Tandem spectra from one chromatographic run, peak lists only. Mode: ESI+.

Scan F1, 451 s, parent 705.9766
strong (>30%): 368.2540 269.1858 453.3063 212.1658 340.2598 568.3802
medium (5-30%): 356.1914 369.2578 469.2751 454.3101 270.2170 441.2823 299.1719 184.1718 242.1506 270.1877 490.3748 569.3840 129.1042 384.2230 286.2371 341.2626 441.2413 367.2314 514.8279 653.4350 470.2826 666.4156

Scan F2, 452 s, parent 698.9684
strong (>30%): 368.2530 269.1857 453.3057 554.3652 212.1650 340.2582
medium (5-30%): 455.2592 256.2022 369.2569 454.3092 299.1709 555.3703 356.1902 184.1707 242.1499 427.2646 286.2369 341.2587 639.4160 270.1890 129.1050 567.3537 456.2640 490.3720 540.3117 199.1801 127.1146 370.2081

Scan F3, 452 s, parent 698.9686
strong (>30%): 368.2532 269.1856 453.3065 554.3670 212.1661 340.2589 256.2032
medium (5-30%): 369.2570 455.2600 299.1712 356.1911 286.2378 555.3676 454.3118 427.2663 184.0743 242.1492 129.1061 567.3470 341.2595 184.1704 270.1913 639.4155 659.2887 370.2066 353.2152 127.1150 697.4493

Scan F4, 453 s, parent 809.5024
strong (>30%): 809.5043 455.2618
medium (5-30%): 563.3557 146.9849 774.5905 641.3913 395.2405 498.3757 269.1352 758.5936 368.2530 236.1509 456.2656 775.5970 496.3619 625.5190 564.3579 749.5165 184.0744 759.5991 377.2282 453.3047 269.1877 756.5786 603.5359 626.5233 642.3925 396.2401

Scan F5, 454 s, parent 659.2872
strong (>30%): 659.2877
medium (5-30%): 474.3730 236.1499 269.1818 212.1659 283.1974 269.1324 226.1804 420.2582
weak (<5%): 109.1089 382.2729 133.1005 136.0662 402.2430 199.1894 147.1193 416.2609 368.2538 270.1955 632.9036 575.4031 655.4974 184.1729 475.3818 291.1964 476.3766 179.0625 369.2563

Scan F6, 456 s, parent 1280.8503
strong (>30%): 765.4888 467.3221 680.4364 935.5969 766.4907 581.3647 822.5107 382.2694
medium (5-30%): 936.6010 468.3250 681.4352 823.5148 524.3442 751.4715 582.3655 767.4923 814.5263 283.2008 986.6509 872.5615 453.3032 937.6053 907.5710 985.6550 469.2818 987.6523 752.4743 383.2672

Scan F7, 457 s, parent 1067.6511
strong (>30%): 997.6213 998.6239 738.4163
medium (5-30%): 653.3612 440.2491 851.5039 999.6261 739.4203 355.1967 852.5046 938.5317 654.3628 441.2526 603.3596 1033.6132 282.1813 568.3130
weak (<5%): 1000.6294 652.3721 523.3235 979.6072 740.4208 1034.6082 395.2657 939.5385 751.4757

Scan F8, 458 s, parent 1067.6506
strong (>30%): 997.6211 998.6258 738.4144 653.3660 440.2488
medium (5-30%): 355.1972 739.4208 851.4974 999.6319 388.2205 654.3644 769.4954 441.2511 603.3621 303.1748 1034.6091 938.5419 282.1788 1033.6180 270.1418 852.5060 523.3309 1000.6319 395.2694 652.3702 568.3060
weak (<5%): 768.4982 938.6148

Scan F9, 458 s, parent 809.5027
strong (>30%): 809.5043 563.3568
medium (5-30%): 455.2592 641.3890 184.0751 127.1160 146.9847 395.2398 625.5165 109.1056 151.1134 169.1248 564.3600 133.1057 664.4782 749.5033 187.1343 236.1514 626.5195 642.3857 269.1362 456.2628 377.2308 750.4962 756.5797 498.3810 603.5353
weak (<5%): 581.3711

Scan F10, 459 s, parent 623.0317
strong (>30%): 540.0050 623.0316 477.9883 558.0186
medium (5-30%): 393.9700 455.9879 475.9922 415.9725 331.9523 413.9770 541.0085 351.9597 289.9426 457.9825 620.7053 353.9550
weak (<5%): 291.9376 329.9590 125.9950 373.9602 559.0187 352.9477 478.9976 311.9463

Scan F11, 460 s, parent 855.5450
strong (>30%): 855.5464
medium (5-30%): 395.2391 581.3664 483.2890 853.5317 669.4119 297.1674 582.3702 670.4221 481.2725 396.2389 484.2958 209.1154
weak (<5%): 767.5013 583.3735 768.5009 667.4089 269.1841 356.1994 298.1702 609.4025 368.2560 170.1252 423.2655 668.4034 219.1770 455.2807 795.5181

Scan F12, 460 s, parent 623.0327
strong (>30%): 623.0323 540.0062 477.9895 558.0168
medium (5-30%): 475.9920 393.9684 413.9743 455.9862 415.9695 541.0062 331.9545 351.9574 457.9831 289.9447 478.9899 395.9648 373.9637
weak (<5%): 291.9384 287.9500 269.9363 247.9343 559.0212 391.9712

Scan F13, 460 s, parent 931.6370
strong (>30%): 187.1338 127.1155 169.1244 151.1148
medium (5-30%): 109.1061 133.1036 355.2501 337.2366 152.1182 188.1355 205.1449 128.1210 123.1214
weak (<5%): 270.1488 542.3712 355.2008 107.0911 269.1894 451.3186 440.2546 368.2530 541.3687 373.2601 546.3642

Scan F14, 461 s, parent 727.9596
strong (>30%): 727.9594
medium (5-30%): 589.5541
weak (<5%): 625.8901 413.2502 626.3913 532.8272 368.2531 590.5588 453.3055 184.0749 724.9513 269.1866 533.3278 626.8929 725.4532 529.8171 725.9496 414.2529 340.2588 212.1667 369.2573 568.3807 521.8364 530.3187 533.8300 227.1270 532.3854 454.3108

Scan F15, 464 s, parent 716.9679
strong (>30%): 368.2529 269.1863 453.3066 212.1656 340.2592
medium (5-30%): 369.2580 184.1743 521.8361 522.3361 454.3094 682.4626 270.1850 213.1705 129.1043 151.1151 341.2605 568.3829 286.2358 467.3249 567.3362 283.1967 382.2684
weak (<5%): 242.1508 590.3555 577.5186 127.1147 270.2186 184.0779

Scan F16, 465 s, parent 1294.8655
strong (>30%): 751.4724 453.3058 666.4178 921.5774 808.4937 752.4738 922.5818 567.3492
medium (5-30%): 368.2523 667.4217 809.4968 454.3085 510.3283 568.3525 753.4772 842.5630 923.5844 540.3128 469.2749 369.2565 855.5414
weak (<5%): 810.5045 785.5369 629.4487 843.5632 668.4244 455.3110 299.1737

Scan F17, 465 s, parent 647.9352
strong (>30%): 269.1859 368.2537 212.1654 340.2580 453.3059 568.3789
medium (5-30%): 184.1709 270.2144 356.1898 299.1714 369.2573 441.2799 469.2751 374.2869 270.1921 242.1521 569.3852 367.2315 328.1979 341.2585 454.3121 384.2244 370.2071 286.2377 129.1055 271.1780 271.1393 356.2755

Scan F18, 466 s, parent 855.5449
strong (>30%): 855.5455
medium (5-30%): 483.2914 395.2393 581.3652 669.4180 297.1669 484.2962
weak (<5%): 582.3684 670.4226 396.2420 209.1158 767.4929 609.3978 768.4961 485.2959 455.2607 583.3721 423.2718 297.1330 127.1153 671.4246 298.1698

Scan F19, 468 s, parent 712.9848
strong (>30%): 382.2683 283.2006 226.1807 467.3217 568.3810 198.1870 270.2171
medium (5-30%): 354.2740 469.2768 383.2713 299.1714 468.3252 441.2823 356.1942 284.2046 569.3801 384.2225 286.2370 653.4290 242.1501 490.3743 227.1833 355.2732 213.1982 581.3637 268.2250 129.1059 455.2611

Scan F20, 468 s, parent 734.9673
strong (>30%): 184.0744 368.2539 734.9669 453.3060 269.1860 590.5574 212.1663 340.2597
medium (5-30%): 591.5627 521.8351 369.2582 413.2495 724.4723 454.3090 522.3377 184.1736 589.5531 437.2514 129.1063 568.3798 567.3484 647.3759 242.1489 532.3848 666.4229 725.4772 185.0772 270.1875

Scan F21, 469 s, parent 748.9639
strong (>30%): 748.9636
medium (5-30%): 605.5506 455.2605 606.5535 625.8886
weak (<5%): 626.3909 184.0746 532.8281 456.2631 368.2557 453.3036 467.3172 382.2685 718.9503 269.1326 607.5527 269.1830 270.2188 533.3250 719.4492 283.2011 709.5167 626.8923 529.8122 299.1683 533.8241 286.2389 369.2545

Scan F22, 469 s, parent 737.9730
strong (>30%): 368.2531 269.1858 453.3065 521.8361 340.2584 212.1657
medium (5-30%): 522.3369 369.2564 724.4716 454.3091 270.1888 184.1711 455.2596 522.8363 242.1520 532.3806 129.1068 184.0744 567.3501 725.4777 341.2634 735.4705 169.1247
weak (<5%): 590.3647 666.4178 734.9631 568.3708 213.1682

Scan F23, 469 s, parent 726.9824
strong (>30%): 368.2534 453.3068 269.1865 568.3815 340.2589 589.5550
medium (5-30%): 212.1659 369.2561 454.3088 469.2774 532.3853 270.2178 441.2827 356.1925 299.1714 569.3839 270.1916 286.2373 184.1719 567.3499 666.4214 653.4354 129.1061 242.1505 384.2235 341.2630 533.3882 169.1255

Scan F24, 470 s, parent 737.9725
strong (>30%): 368.2542 269.1859 453.3075 212.1659 340.2578
medium (5-30%): 369.2585 184.0757 454.3086 184.1711 724.4802 522.3362 129.1036 521.8368 242.1505 455.2596 567.3482 270.1903 725.4714 341.2622 532.3806 590.3662 390.3007 510.3270 169.1239
weak (<5%): 554.3613 666.4225 469.2813 435.2353

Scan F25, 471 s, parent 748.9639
strong (>30%): 605.5493 606.5512 748.9671
medium (5-30%): 184.0747 455.2645 607.5557 453.3081 467.3211 368.2529 709.5098 164.0106 456.2650 270.2183 212.1666 625.8866
weak (<5%): 339.2872 589.5527 283.2014 226.1805 265.2542 369.2596 299.1670 355.2000 308.2985 341.3027 532.8269 604.5416 269.1871

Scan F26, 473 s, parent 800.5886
strong (>30%): 474.3775 640.4781 236.1501 748.5721 732.5768 475.3808
medium (5-30%): 654.4943 749.5768 641.4813 638.4979 800.5887 733.5814 628.4785 456.3663 666.4941 766.5859 656.4775 655.4958 750.5803 416.2646 510.3398 528.3873 730.5644 144.1047 402.2473 184.0750 767.5870 639.5004

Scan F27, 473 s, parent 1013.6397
strong (>30%): 1013.6409
medium (5-30%): 641.3862
weak (<5%): 581.3641 827.5159 642.3884 1011.6294 455.2586 767.4911 395.2398 169.1250 355.1977 440.2496 187.1331 653.3619 582.3696 768.4971 828.5065 563.3519 623.3748 127.1155 809.5010 453.3020 270.1421 810.5077 738.4196 643.4000 227.1248 269.1382

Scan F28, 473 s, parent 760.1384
strong (>30%): 184.0750
medium (5-30%): 355.1956 270.1451 440.2490 751.4698 199.1095 282.1816 185.0794
weak (<5%): 356.1992 697.4250 271.1473

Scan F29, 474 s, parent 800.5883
strong (>30%): 474.3782 236.1497 640.4788 748.5720 732.5753
medium (5-30%): 475.3814 184.0750 749.5807 654.4922 456.3641 641.4796 733.5803 638.4949 628.4766 800.5897 666.4937 416.2632 730.5631 528.3843 510.3416 655.4963 656.4761 766.5815 750.5784 457.3753 667.4990 731.5670 144.1036

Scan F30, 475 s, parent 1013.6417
strong (>30%): 1013.6420
medium (5-30%): 641.3859 581.3638 169.1238 187.1340 767.4947
weak (<5%): 455.2618 395.2381 827.5099 642.3823 127.1160 440.2461 582.3664 355.2433 623.3708 109.1060 151.1141 355.1937 188.1393 809.5001 270.1423 269.1333 828.5297 1011.6273 456.2633 953.6263 437.2460 133.1056

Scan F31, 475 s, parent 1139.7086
strong (>30%): 738.4142 1136.6700 653.3632 440.2498 1137.6749 739.4227 851.4967 355.1977
medium (5-30%): 654.3629 852.4963 441.2503 270.1468 1033.6116 938.5294 568.3093 751.4666 740.4170 1034.5984 939.5447 747.4716 523.3257 808.5719 388.2173 652.3775 484.3162 513.2922 282.1761 782.5786

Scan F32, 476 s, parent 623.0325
strong (>30%): 540.0060 623.0309 477.9881 558.0153
medium (5-30%): 475.9935 393.9696 455.9869 415.9705 413.9782 541.0092 331.9533 351.9593 620.7065 457.9832 478.9849 289.9409 269.9372
weak (<5%): 291.9392 353.9518 395.9630 391.9734 287.9435 559.0167 248.9804 352.9399 373.9572 349.9642

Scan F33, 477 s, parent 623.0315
strong (>30%): 540.0059 623.0316 477.9891
medium (5-30%): 558.0186 475.9930 393.9703 455.9862 413.9725 415.9709 351.9608 541.0079 331.9530 620.7032 353.9596 290.9263 545.2530 289.9422 349.9607 373.9606
weak (<5%): 457.9828 478.9846 311.9476 329.9620 333.9513 287.9481

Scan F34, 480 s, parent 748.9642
strong (>30%): 748.9659
medium (5-30%): 455.2608 605.5522 625.8913
weak (<5%): 532.8275 606.5524 626.3909 730.5617 456.2639 626.8987 718.9519 719.4584 533.3264 731.5692 453.3056 269.1361 368.2552 184.0761 533.8252 269.1877 719.9608 212.1674 627.3928 607.5494 395.2402

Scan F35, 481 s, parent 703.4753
strong (>30%): 615.3865 463.2660 223.1310 597.3777 391.2451 184.0760 335.2185 211.0590 527.3000 502.3607 303.1574 317.2081 209.1155 475.2651 247.1318 616.3892 311.1456 445.2549 351.1778
medium (5-30%): 446.2636 375.1769 503.2993 323.1462 486.2939 598.3805 433.2580 464.2704 139.0400

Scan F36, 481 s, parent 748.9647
strong (>30%): 748.9648 605.5494
medium (5-30%): 606.5552 455.2599 730.5604 184.0763 625.8941 731.5658 607.5577
weak (<5%): 532.8314 456.2644 626.3938 368.2540 453.3076 269.1368 709.5153 533.3338 212.1637 718.9546 732.5624 395.2359 604.5481 608.5564 164.0097

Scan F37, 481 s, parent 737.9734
strong (>30%): 368.2524 269.1855 453.3039 212.1665 340.2578
medium (5-30%): 275.2365 558.4861 266.2489 184.0733 540.4750 369.2573 257.2264 521.8362 270.1909 274.2506 454.3133 724.4726 184.1735 245.2275 341.2626 720.5497 292.2641 109.1062 242.1523 542.4579 522.3360 382.2652 541.4735

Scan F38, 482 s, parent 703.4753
strong (>30%): 487.2664 463.2657 575.3566
medium (5-30%): 488.2699 263.1259 184.0748 557.3456 446.2613 207.1008 335.2173 615.3861 391.2455 576.3596 445.2562 335.1483 464.2696 317.2084 475.2672 423.2361 223.1314 558.3495 435.2343 489.2742 209.1158 247.1315 303.1576 616.3887 597.3779

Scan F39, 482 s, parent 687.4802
strong (>30%): 599.3941 447.2695 687.4772 600.3943
medium (5-30%): 319.2239 669.4700 375.2476 434.2646 503.3337 335.2169 558.3857 547.3549 391.2439 223.1304 559.3594 209.1156 247.1296 448.2770 670.4789 461.2845 333.1642 303.1551 317.2068 211.0604 557.3737 489.3207 321.1679 153.0555

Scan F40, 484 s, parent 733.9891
strong (>30%): 382.2687 283.2010 467.3216 226.1807 590.5574 589.5549 568.3812 184.0749
medium (5-30%): 198.1865 354.2742 469.2760 383.2726 468.3227 270.2182 299.1722 532.3828 356.1934 591.5621 242.1508 284.2054 441.2806 286.2389 569.3820 355.2746 384.2238 227.1861 581.3638 268.2278

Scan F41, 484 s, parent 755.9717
strong (>30%): 755.9730 184.0752
medium (5-30%): 455.2599 632.8986 456.2582
weak (<5%): 539.8328 633.4001 753.5658 615.5687 752.5538 269.1361 467.3225 382.2722 540.3340 709.5161 710.5151 616.5751 726.4723 633.8980 275.2394 368.2524 725.9808

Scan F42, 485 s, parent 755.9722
strong (>30%): 184.0744
medium (5-30%): 752.4996 404.3162 753.5020 753.5569 455.2600
weak (<5%): 584.3787 755.9745 615.5724 709.5239 266.2474 422.3256 249.2212 456.2652 556.4718

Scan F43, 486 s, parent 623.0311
strong (>30%): 623.0330 540.0060 477.9880 558.0166
medium (5-30%): 393.9702 475.9951 455.9877 415.9742 413.9744 620.7073 541.0074 331.9529 351.9559 457.9840 353.9565 289.9448 478.9869 125.9952 290.9280
weak (<5%): 395.9619 333.9492 373.9678 494.0031 204.9764 287.9523 291.9374 559.0201

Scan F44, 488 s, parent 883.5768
strong (>30%): 883.5774 451.3171
medium (5-30%): 452.3204 511.3239 395.2393 581.3649 697.4509 453.3253
weak (<5%): 512.3284 582.3683 325.1981 469.3284 698.4525 396.2446 767.4929 209.1146 768.5010 583.3720 470.3327

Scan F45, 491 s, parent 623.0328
strong (>30%): 540.0058 623.0322 477.9886 558.0156
medium (5-30%): 455.9840 475.9906 393.9678 620.7043 541.0065 413.9734 415.9718 457.9813 331.9528 353.9566 351.9589 289.9442 287.9483 395.9664 391.9767 373.9648
weak (<5%): 478.9842 559.0164 291.9421

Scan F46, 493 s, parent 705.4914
strong (>30%): 184.0756 223.1319 211.0589 463.2650 617.3996 487.2676 351.1779 311.1471
medium (5-30%): 445.2559 335.2182 295.1518 267.1204 153.0543 391.2439 139.0408 504.3770 618.4000 362.1698 323.1450 575.3556 195.1016 279.1545 198.0508 433.2572 375.1782 239.1244 209.1153 446.2602

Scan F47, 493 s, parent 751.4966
strong (>30%): 751.4970 455.2606
medium (5-30%): 395.2390 641.3867 505.3492 269.1358 456.2638 732.5769 642.3893 209.1160 506.3522
weak (<5%): 396.2427 319.2235 691.4764 733.5786 581.3642 470.3457 692.4805 270.1399 407.2397 734.5814 280.2620 573.4913 236.1497 297.1303 269.1845 457.2647 582.3694

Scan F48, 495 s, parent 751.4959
strong (>30%): 751.4984 732.5782 455.2602 733.5811 470.3453
medium (5-30%): 395.2396 641.3876 505.3470 269.1358 280.2628 734.5838 236.1484 498.3760 456.2632 275.2352 471.3510 573.4899 257.2261 209.1153 691.4748 554.4917 642.3891 572.5058 292.2595 274.2549 396.2393 506.3513 184.0742

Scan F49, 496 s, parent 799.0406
strong (>30%): 453.3053 368.2535 568.3798 269.1854
medium (5-30%): 454.3112 270.2170 340.2579 212.1652 369.2573 469.2756 569.3841 666.4172 286.2378 751.4697 567.3496 127.1153 441.2825 184.0751 456.3429 356.1934 752.4756 754.5104 299.1700 242.1501 184.1719 268.2275 653.4331 270.1914

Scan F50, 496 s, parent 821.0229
strong (>30%): 821.0223
medium (5-30%): 453.3079 368.2523 184.0751 599.3722 354.2404 439.2920 355.1966 440.2512 413.2477 751.4672 568.3844 467.3253
weak (<5%): 454.3077 514.8294 255.1706 270.2196 270.1469 151.1140 600.3847 269.1856 666.4160 340.2602 212.1636 369.2612 355.2369 326.2434 567.3509

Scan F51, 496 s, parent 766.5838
strong (>30%): 732.5767 748.5738 472.3628 236.1504 733.5817 749.5765 664.4785 512.3580 750.5862
medium (5-30%): 473.3668 474.3771 498.3773 486.3407 280.2640 678.4962 766.5815 665.4799 184.0757 513.3616 470.3487 637.4910 454.3495 282.1825 526.3751 734.5889 237.1528 494.3474 496.3619

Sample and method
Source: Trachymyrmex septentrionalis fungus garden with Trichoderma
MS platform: impact
Sample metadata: material: fungus garden; extract: dichloromethane-methanol 2:1; treatment: Trichoderma sp. JKS1879
Study: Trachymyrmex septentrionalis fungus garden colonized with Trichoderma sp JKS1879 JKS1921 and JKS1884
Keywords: Fungus garden, Trichoderma
MassIVE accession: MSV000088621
